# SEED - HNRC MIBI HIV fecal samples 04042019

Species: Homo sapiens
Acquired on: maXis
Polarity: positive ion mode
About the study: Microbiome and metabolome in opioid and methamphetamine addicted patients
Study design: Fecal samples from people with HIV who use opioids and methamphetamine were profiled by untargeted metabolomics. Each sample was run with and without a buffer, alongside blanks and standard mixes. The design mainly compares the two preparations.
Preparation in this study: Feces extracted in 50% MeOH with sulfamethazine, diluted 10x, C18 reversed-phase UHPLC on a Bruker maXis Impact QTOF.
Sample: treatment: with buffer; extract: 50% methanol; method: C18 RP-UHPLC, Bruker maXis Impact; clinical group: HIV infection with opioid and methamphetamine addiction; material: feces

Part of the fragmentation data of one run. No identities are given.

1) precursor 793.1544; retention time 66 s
strong (>30%): 172.1343
medium (5-30%): 154.1238 173.1371
weak (<5%): 137.0961 155.1275

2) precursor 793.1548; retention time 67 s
strong (>30%): 172.1345
medium (5-30%): 154.1245 173.1382
weak (<5%): 137.0977 155.1256

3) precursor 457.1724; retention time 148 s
strong (>30%): 349.1847 457.1725
medium (5-30%): 70.0697 129.1024 243.1406 261.1328 262.1377 305.1575 307.0887 325.0887 350.1866 351.1050 369.1184 413.1427 416.1382
weak (<5%): 72.0845

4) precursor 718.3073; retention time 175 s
strong (>30%): 227.1039 356.1461 473.2235
medium (5-30%): 104.0535 199.1065 228.1059 229.1190 241.0863 259.0935 358.1580 396.1852 455.2154 472.1848 474.2292 475.2312 525.2316 601.2325 604.2692 718.3099
weak (<5%): 70.0700 212.1059 215.1416 244.1277 245.1089 247.1326 313.1550 343.1436 357.1484 374.1614 376.1727 427.2107 470.1752 538.3052 554.2717 624.2943 700.2963

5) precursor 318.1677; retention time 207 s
strong (>30%): 86.0994 91.0570 120.0835 133.0888 233.0714 278.1066

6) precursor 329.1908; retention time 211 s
strong (>30%): 89.0619 133.0894
medium (5-30%): 73.0315 173.0642 177.1120 211.0783 288.1496

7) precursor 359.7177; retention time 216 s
strong (>30%): 89.0620 133.0884 177.1148
medium (5-30%): 102.0135 129.1040 131.0704 144.0795 174.0755 175.0969 181.0216 189.0439 205.1360 218.1016 240.1160 243.0899 249.1198 266.1237 277.0995 337.1764

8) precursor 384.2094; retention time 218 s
strong (>30%): 384.2084
medium (5-30%): 89.0622 133.0885 177.1159 381.7010
weak (<5%): 87.0462 90.0659 131.0733 134.0915 144.0795 166.0946 178.1154 186.0910 196.0869 199.0980 207.0555 221.1433 233.0736 277.0988 305.1613 331.1757 347.1740 359.6866 375.2045 381.1985 382.2020

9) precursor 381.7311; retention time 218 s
strong (>30%): 89.0625 133.0889 177.1151
medium (5-30%): 73.0305 87.0471 102.0705 124.0825 131.0730 134.0925 144.0795 166.0916 178.1197 189.0448 196.0903 218.1028 221.1417 233.0736 240.1157 251.0864 277.1008 331.1759 359.1860
weak (<5%): 120.0834 145.0227 174.0758 199.0977 207.0592 259.0906 321.1236 375.2040

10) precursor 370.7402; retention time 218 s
strong (>30%): 89.0624 133.0881
medium (5-30%): 73.0309 80.0570 87.0472 90.0655 102.0705 124.0831 134.0927 177.1157
weak (<5%): 84.0845 111.0743 131.0710 135.1006 146.0970 151.1496 155.1022 175.1023 178.1151 221.1379 239.1554

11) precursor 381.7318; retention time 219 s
strong (>30%): 89.0623 133.0889 177.1154
medium (5-30%): 80.0567 87.0461 102.0698 131.0720 134.0944 144.0802 152.0623 163.0307 174.0730 178.1194 189.0476 196.0886 218.1021 221.1395 233.0731 251.0824 262.1300 277.0986 359.1864
weak (<5%): 73.0319 161.0685 166.0905 217.1083 287.1533 331.1786 347.1728 375.2017

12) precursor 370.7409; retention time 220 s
strong (>30%): 89.0622 133.0893
medium (5-30%): 73.0301 80.0553 87.0424 90.0669 102.0701 111.0763 120.0827 124.0826 177.1144 188.0974 326.1882
weak (<5%): 115.0934 130.0689 159.1021 353.1569

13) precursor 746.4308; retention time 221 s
strong (>30%): 120.0833 129.1040 188.1068 746.4331
medium (5-30%): 84.0797 86.0979 132.1049 136.0789 166.0881 169.1370 171.0782 173.1317 185.1304 191.1253 200.1431 215.1444 216.1030 228.1382 229.1208 231.0991 233.1568 243.1404 261.1635 271.1167 284.1642 329.1842 330.1711 347.2038 366.1744 442.2744 446.2336 447.2415 488.2479 519.7590 740.3848 740.8815

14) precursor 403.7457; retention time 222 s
strong (>30%): 89.0626 133.0890 177.1156
medium (5-30%): 73.0310 90.0656 102.0701 134.0918 144.0798 166.0941 196.0901 221.1427 233.0747 251.0853 381.2002
weak (<5%): 87.0461 124.0822 131.0730 174.0748 189.0478 199.0978 207.0581 218.1005 240.1165 261.1353 277.0999 287.1528 331.1799 375.2012

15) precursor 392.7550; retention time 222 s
strong (>30%): 89.0625 133.0891 177.1159
medium (5-30%): 73.0310 80.0577 87.0464 102.0702 120.0827 124.0836 134.0940
weak (<5%): 86.0996 90.0655 98.0658 107.0726 111.0760 131.0749 144.0804 146.0958 155.1015 159.1028 166.0944 178.1213 199.0958 217.1102 221.1406 233.1698 331.1746 375.2080 391.1924

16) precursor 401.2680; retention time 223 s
strong (>30%): 89.0624 133.0891 177.1154
medium (5-30%): 73.0315 80.0576 90.0652 102.0701 124.0837 131.0734 144.0800 189.0474 218.1040 221.1423 233.0744 240.1155 277.1006 321.1267 381.1999
weak (<5%): 87.0462 111.0764 120.0829 134.0914 155.1026 166.0938 175.0994 199.0953 207.0589 251.0850 262.1293 287.1519 303.1208 331.1808 365.1573 381.7048

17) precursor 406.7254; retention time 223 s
strong (>30%): 89.0624 406.7239
medium (5-30%): 133.0892 177.1154
weak (<5%): 84.0845 87.0486 90.0660 131.0726 134.0919 144.0783 178.1191 189.0549 198.9664 217.1074 221.1407 261.1383 277.0970 331.1765 375.2145 391.2029 404.2146 404.7164 405.2226

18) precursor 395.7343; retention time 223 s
strong (>30%): 89.0624 133.0894 177.1162
medium (5-30%): 73.0317 80.0572 87.0470 90.0663 102.0712 120.0840 124.0851 131.0733 144.0791 178.1184 221.1402 303.1458 393.2107
weak (<5%): 111.0762 121.0910 135.1041 184.0853 217.1134 265.1658 287.1495 305.1624 331.1697 375.2075 394.1307 394.1717

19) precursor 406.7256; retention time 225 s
strong (>30%): 89.0627 133.0890
medium (5-30%): 73.0315 80.0576 87.0475 90.0664 102.0705 124.0842 134.0944 177.1153 406.7270
weak (<5%): 71.0511 73.0700 84.0843 88.0495 111.0762 120.0815 129.1045 131.0713 146.0976 178.1185 189.0597 221.1447

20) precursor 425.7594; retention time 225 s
strong (>30%): 89.0626 133.0891 177.1162
medium (5-30%): 80.0577 87.0469 90.0659 102.0709 124.0832 131.0726 134.0912 144.0808 166.0924 221.1428 233.0738 391.1978 403.2143
weak (<5%): 73.0322 178.1194 189.0476 196.0894 207.0593 218.1044 240.1177 243.1230 251.0850 262.1299 277.1040 287.1511

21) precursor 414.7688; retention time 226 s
strong (>30%): 89.0626 133.0889 177.1155
medium (5-30%): 73.0312 80.0568 87.0466 102.0709 124.0840 146.1001 221.1398
weak (<5%): 90.0655 111.0763 131.0725 134.0914 144.0806 155.1036 175.1015 178.1171 287.1517 331.1774 375.2104

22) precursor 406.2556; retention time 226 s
strong (>30%): 89.0625 133.0896
medium (5-30%): 73.0314 80.0574 87.0490 102.0707 124.0842 146.0962 177.1157
weak (<5%): 58.0477 84.0844 90.0670 111.0745 115.0790 120.0830 129.1013 131.0717 134.0929 137.0653 155.1025 159.1063 179.1208 285.1260 309.1169 327.1305 345.1366 355.1271

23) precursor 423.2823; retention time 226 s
strong (>30%): 89.0625 133.0891 177.1159
medium (5-30%): 87.0471 90.0672 102.0706 124.0826 131.0720 134.0921 144.0800 155.1031 174.0771 221.1427 233.0741 277.1005 391.2027 403.2148
weak (<5%): 73.0316 80.0575 120.0822 166.0926 178.1191 196.0908 199.0968 218.1040 240.1175 251.0848 262.1324 265.1696 419.2339

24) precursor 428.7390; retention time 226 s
strong (>30%): 428.7386
medium (5-30%): 89.0627 133.0892 144.0812 177.1159 250.1634 425.7305
weak (<5%): 84.0835 86.0998 120.0852 129.1060 134.0929 166.0927 178.1216 199.0982 221.1448 240.1146 243.1260 251.1696 261.1360 268.1751 331.1805 375.2046 419.2308 426.2242

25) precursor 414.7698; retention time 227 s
strong (>30%): 89.0626 133.0887
medium (5-30%): 73.0307 87.0478 90.0660 102.0701 117.0945 124.0829 131.0749 134.0913 144.0808 155.1026 177.1156
weak (<5%): 70.0667 80.0573 111.0768 129.1047 166.0914 178.1143 188.0805 221.1416 236.1158 261.1372 294.1171 413.2288

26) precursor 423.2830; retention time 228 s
strong (>30%): 89.0627 133.0892 250.1642 268.1748
medium (5-30%): 73.0314 80.0575 84.0841 87.0470 102.0706 115.0907 117.0737 120.0837 129.1061 134.0935 155.0994 177.1162 183.1552 229.1609 233.0752 240.1407 277.1003 285.1997 288.1214 318.1332 362.1629 375.2158 384.2681 403.2184 403.7188 409.2679
weak (<5%): 84.0467 91.0574 137.0296 144.0768 181.0638 331.2198

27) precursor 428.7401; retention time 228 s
strong (>30%): 89.0628 133.0896 250.1643
medium (5-30%): 73.0314 80.0574 87.0478 102.0706 117.0745 120.0840 124.0839 177.1160 251.1669 268.1761 285.2017 428.7400
weak (<5%): 86.0991 90.0659 115.0894 131.0885 132.0843 134.0926 146.0967 178.1182 247.1862 252.1690 269.1769 286.2044 366.2591 384.2732 409.2665

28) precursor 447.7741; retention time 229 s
strong (>30%): 89.0628 133.0896 177.1163
medium (5-30%): 73.0316 87.0469 90.0671 102.0709 124.0842 131.0739 134.0932 144.0806 146.0974 166.0944 178.1204 221.1427 233.0764 277.1019
weak (<5%): 80.0580 155.1029 218.1033 243.1243 265.1700 287.1530 331.1774 391.2014 435.2246

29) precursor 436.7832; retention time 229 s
strong (>30%): 89.0628 133.0895 177.1164
medium (5-30%): 73.0322 80.0573 87.0470 102.0707 124.0845 131.0737 134.0922 144.0820 221.1422
weak (<5%): 90.0670 111.0771 146.0949 155.1030 166.0920 175.1021 178.1191 240.0886 287.1535 435.2315

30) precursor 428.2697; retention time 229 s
strong (>30%): 89.0632 133.0895 250.1642
medium (5-30%): 73.0314 80.0574 87.0472 102.0713 117.0723 120.0829 124.0837 134.0930 146.0987 177.1165 251.1675 268.1752 285.1978 366.2596
weak (<5%): 58.0442 72.0851 86.0997 90.0660 91.0586 110.0744 111.0770 115.0803 129.0724 131.0750 135.0929 136.0783 155.1029 178.1198 247.1880 269.1775 286.2026

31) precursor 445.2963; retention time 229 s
strong (>30%): 89.0627 133.0895 177.1161
medium (5-30%): 73.0314 87.0472 102.0712 124.0839 144.0809 155.1032 166.0932 221.1434 233.0741 425.2297
weak (<5%): 80.0572 90.0666 131.0744 134.0931 146.0990 178.1196 196.0898 218.1032 240.1187 277.1027 287.1521 331.1754 375.2055 391.2017 425.7306 435.2276

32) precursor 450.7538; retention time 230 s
strong (>30%): 133.0896 450.7532
medium (5-30%): 89.0628 144.0809 177.1164 447.7446
weak (<5%): 87.0477 131.0734 134.0914 166.0949 178.1202 188.1093 199.0986 221.1417 233.0747 287.1526 331.1786 347.1754 375.2045 391.2022 419.2361 435.2337 448.2471 449.2501

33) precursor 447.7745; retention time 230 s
strong (>30%): 89.0630 133.0892 177.1168
medium (5-30%): 73.0316 80.0572 87.0478 102.0716 124.0835 131.0734 134.0937 144.0804 146.0965 155.1031 166.0942 178.1188 221.1451 277.1000
weak (<5%): 90.0656 117.0945 120.0842 175.1008 218.1034 233.0742 321.1306 331.1836 347.1741 375.2053 435.2247

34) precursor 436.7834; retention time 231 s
strong (>30%): 89.0628 133.0893
medium (5-30%): 73.0323 80.0577 87.0474 102.0716 124.0837 134.0918 144.0798 146.0964 176.0877 177.1164 212.0530 221.1429 240.0838 241.0887 372.1652 374.1659
weak (<5%): 90.0652 110.0753 120.0851 129.1052 131.0738 155.1056 172.0858 175.1007 193.0889 205.1138 243.1281 331.1843 373.1709 375.1702 391.2094 402.1119 435.2007 435.2274

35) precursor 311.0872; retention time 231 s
strong (>30%): 108.0476 156.0154 156.0808
medium (5-30%): 92.0530 154.0654 155.0728 157.0832 173.0621 218.0275 230.0848 245.1093 311.0867
weak (<5%): 109.0505 127.0537 141.0563

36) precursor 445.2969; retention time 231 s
strong (>30%): 89.0634 133.0894 177.1172
medium (5-30%): 73.0326 80.0582 87.0461 102.0702 120.0853 124.0844 129.1069 131.0737 134.0928 136.0839 144.0813 155.1006 166.0944 175.0995 221.1411 251.0869 284.1433 351.1314
weak (<5%): 111.0779 196.0875 233.0737

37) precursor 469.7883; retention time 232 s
strong (>30%): 89.0627 133.0897 177.1166
medium (5-30%): 80.0580 87.0484 102.0711 124.0836 134.0930 144.0811 155.1029 166.0941 178.1203 221.1431
weak (<5%): 73.0311 90.0672 131.0744 175.1006 233.0766 265.1697 277.1026 287.1550 305.1630 331.1800 375.2050 419.2336

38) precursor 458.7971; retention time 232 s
strong (>30%): 89.0631 133.0898 177.1166
medium (5-30%): 73.0314 80.0582 87.0478 102.0709 124.0841 131.0737 134.0932 144.0804 155.1027 221.1440
weak (<5%): 90.0658 111.0772 120.0832 146.0988 166.0933 175.1013 178.1180 199.0988 331.1777 347.1756 375.2079 419.2348 435.2311

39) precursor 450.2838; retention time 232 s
strong (>30%): 89.0630 102.0711 133.0901
medium (5-30%): 73.0316 80.0583 87.0477 90.0646 120.0855 124.0846 131.0743 134.0934 155.1035 177.1162
weak (<5%): 71.0525 111.0766 115.0803 129.1060 135.0968 144.0811 146.0983 159.1049 168.1097 178.1200 207.1173 221.1427

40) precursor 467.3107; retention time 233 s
strong (>30%): 89.0629 133.0898 177.1167
medium (5-30%): 73.0315 102.0708 124.0838 131.0749 134.0944 144.0808 155.1030 166.0939 221.1426 277.1022 447.2451
weak (<5%): 87.0455 90.0668 146.0971 156.0815 175.1021 178.1179 196.0892 199.0983 265.1711 287.1512 321.1309 331.1771 435.2283
